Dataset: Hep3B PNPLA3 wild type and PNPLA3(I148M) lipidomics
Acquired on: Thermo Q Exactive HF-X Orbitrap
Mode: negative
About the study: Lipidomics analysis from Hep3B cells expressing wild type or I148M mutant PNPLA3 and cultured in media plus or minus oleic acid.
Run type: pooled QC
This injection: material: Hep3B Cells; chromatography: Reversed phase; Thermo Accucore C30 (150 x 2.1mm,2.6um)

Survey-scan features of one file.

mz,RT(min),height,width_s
497.440,23.54,5.1e4,65
599.508,23.57,4.9e4,38
743.596,23.60,1.8e5,158
248.972,23.62,1.8e5,10
640.596,23.66,7.5e4,158
556.502,23.68,1.6e5,184
248.945,23.69,5.5e4,12
1007.897,23.76,5.1e4,125
696.658,23.76,5.1e4,25
741.569,23.79,3.9e4,27
248.972,23.82,1.9e5,10
210.916,23.83,4.1e4,79
1095.853,23.85,1.1e5,98
649.512,23.87,6.8e4,98
214.459,23.88,7.3e4,10
845.598,23.90,7.2e4,93
265.148,23.91,4.9e4,5
541.464,23.93,5.4e4,82
713.538,23.93,5.3e4,65
678.547,23.93,4.2e4,54
816.607,23.93,4.1e4,56
639.594,23.99,1.4e5,158
757.647,23.99,8.4e4,123
740.848,23.99,4.2e4,53
1029.873,24.00,9.4e4,184
500.439,24.02,1.5e5,182
248.972,24.03,2.4e5,14
773.642,24.03,5.6e4,125
499.418,24.05,4.6e4,105
249.031,24.06,5.2e4,18
486.423,24.06,4.8e4,112
687.485,24.06,3.9e4,19
723.627,24.06,3.9e4,147
710.650,24.08,1.3e5,180
723.686,24.08,6.4e4,22
668.627,24.08,5.7e4,50
795.588,24.08,5.4e4,74
612.565,24.09,1.0e5,186
457.388,24.09,7.8e4,186
569.515,24.11,8.8e4,40
761.605,24.12,5.2e4,67
1008.901,24.15,4.2e4,33
1028.870,24.17,2.3e5,194
691.697,24.17,3.9e4,14
799.610,24.18,1.2e5,98
717.612,24.18,4.4e4,93
811.582,24.21,9.2e4,97
685.506,24.21,5.4e4,101
815.604,24.23,1.5e5,97
214.456,24.23,6.7e4,14
571.476,24.23,4.8e4,66
795.634,24.24,5.9e4,22
823.624,24.24,4.1e4,84
513.434,24.26,4.8e4,46
857.572,24.26,4.7e4,14
779.748,24.26,3.9e4,51
528.470,24.27,2.1e5,186
557.503,24.27,4.1e4,27
621.475,24.27,4.1e4,46
541.485,24.29,1.2e5,31
355.322,24.29,3.9e4,83
226.965,24.30,7.5e4,15
774.644,24.30,4.5e4,42
485.420,24.32,1.3e5,187
695.656,24.32,8.5e4,107
299.259,24.32,3.9e4,34
686.592,24.32,3.8e4,22
709.646,24.33,2.5e5,181
584.534,24.33,1.4e5,157
456.414,24.33,3.8e4,89
609.558,24.35,1.9e5,192
513.452,24.35,1.4e5,148
248.945,24.35,7.0e4,45
248.890,24.35,6.7e4,34
369.337,24.35,6.2e4,47
677.544,24.35,6.1e4,96
248.948,24.35,4.4e4,10
1011.871,24.36,1.0e5,124
471.404,24.36,7.5e4,154
703.591,24.36,4.8e4,114
570.518,24.36,4.1e4,76
401.925,24.36,3.8e4,54
248.973,24.39,2.4e5,24
724.689,24.39,4.1e4,41
735.582,24.42,2.8e5,185
715.613,24.42,8.9e4,99
688.957,24.44,4.1e4,72
720.590,24.47,7.5e4,51
1079.858,24.47,3.9e4,51
839.619,24.50,1.2e5,97
782.611,24.51,3.8e4,17
758.650,24.53,4.4e4,46
793.629,24.54,2.9e5,99
1017.838,24.54,5.5e4,9
611.562,24.56,2.0e5,185
721.586,24.56,5.6e4,72
629.443,24.56,5.0e4,88
743.632,24.60,4.2e4,180
1141.843,24.63,6.7e4,26
841.627,24.63,4.7e4,98
248.973,24.65,2.3e5,33
764.608,24.66,4.5e4,19
249.034,24.66,4.4e4,48
860.591,24.68,2.8e5,98
719.587,24.68,1.2e5,131
747.617,24.69,3.4e5,194
777.634,24.69,1.1e5,97
1096.857,24.69,9.4e4,39
597.546,24.71,5.5e4,35
711.654,24.71,4.1e4,29
769.570,24.72,1.2e5,97
742.632,24.72,7.1e4,49
529.472,24.74,5.1e4,46
569.495,24.74,4.0e4,8
812.586,24.75,6.2e4,26
227.982,24.75,5.0e4,46
248.945,24.77,5.7e4,20
214.459,24.78,6.6e4,15
825.632,24.78,4.7e4,51
741.570,24.79,4.4e4,64
583.531,24.82,2.8e5,186
781.608,24.82,7.2e4,21
815.562,24.84,5.0e4,54
625.578,24.89,4.3e4,17
796.591,24.89,3.8e4,48
762.601,24.90,2.3e5,99
840.622,24.91,9.0e4,42
214.454,24.91,6.3e4,12
857.572,24.91,4.1e4,18
794.633,24.94,1.5e5,99
770.575,24.94,7.1e4,96
736.585,24.97,1.5e5,156
763.605,24.97,1.2e5,94
737.580,24.97,1.2e5,164
657.475,24.97,7.4e4,39
506.982,24.97,4.0e4,10
843.593,25.00,3.0e5,43
232.930,25.00,1.4e5,17
1142.846,25.00,5.3e4,85
236.930,25.02,3.0e5,15
204.940,25.02,2.4e5,7
233.930,25.02,2.2e5,24
234.929,25.02,1.9e5,6
230.931,25.02,1.7e5,8
238.932,25.02,1.6e5,12
202.939,25.02,1.5e5,8
206.942,25.02,1.0e5,6
203.941,25.02,8.4e4,6
640.912,25.02,4.6e4,7
536.884,25.04,3.0e5,5
656.885,25.04,2.8e5,5
604.872,25.04,2.0e5,5
724.873,25.04,1.9e5,5
672.860,25.04,1.7e5,5
367.906,25.04,1.5e5,9
288.140,25.04,1.5e5,11
650.867,25.04,1.4e5,5
792.861,25.04,1.0e5,5
435.894,25.04,1.0e5,6
740.847,25.04,1.0e5,6
718.855,25.04,9.2e4,5
274.088,25.04,7.0e4,10
216.981,25.04,6.9e4,13
786.843,25.04,6.0e4,5
860.848,25.04,5.5e4,14
808.835,25.04,5.0e4,6
702.878,25.04,4.6e4,5
507.876,25.04,4.5e4,6
854.830,25.04,4.3e4,3
876.822,25.04,4.2e4,4
608.892,25.04,4.2e4,8
624.868,25.04,4.0e4,11
475.886,25.04,3.9e4,4
446.906,25.05,3.3e5,6
468.897,25.05,3.0e5,5
430.928,25.05,2.6e5,5
299.919,25.05,2.5e5,199
514.893,25.05,2.4e5,6
582.880,25.05,1.7e5,6
498.916,25.05,1.6e5,6
566.903,25.05,1.2e5,6
394.892,25.05,9.3e4,5
634.891,25.05,8.4e4,5
530.867,25.05,8.1e4,5
462.880,25.05,7.8e4,5
371.901,25.05,7.3e4,7
439.888,25.05,7.0e4,5
404.929,25.05,7.0e4,5
484.871,25.05,6.6e4,3
336.942,25.05,6.4e4,5
598.855,25.05,6.2e4,5
303.913,25.05,6.2e4,18
258.917,25.05,4.7e4,6
416.883,25.05,4.6e4,4
203.928,25.05,4.6e4,35
688.833,25.05,4.5e4,6
620.846,25.05,4.3e4,4
472.917,25.05,4.3e4,5
734.831,25.05,4.3e4,6
254.917,25.05,4.2e4,5
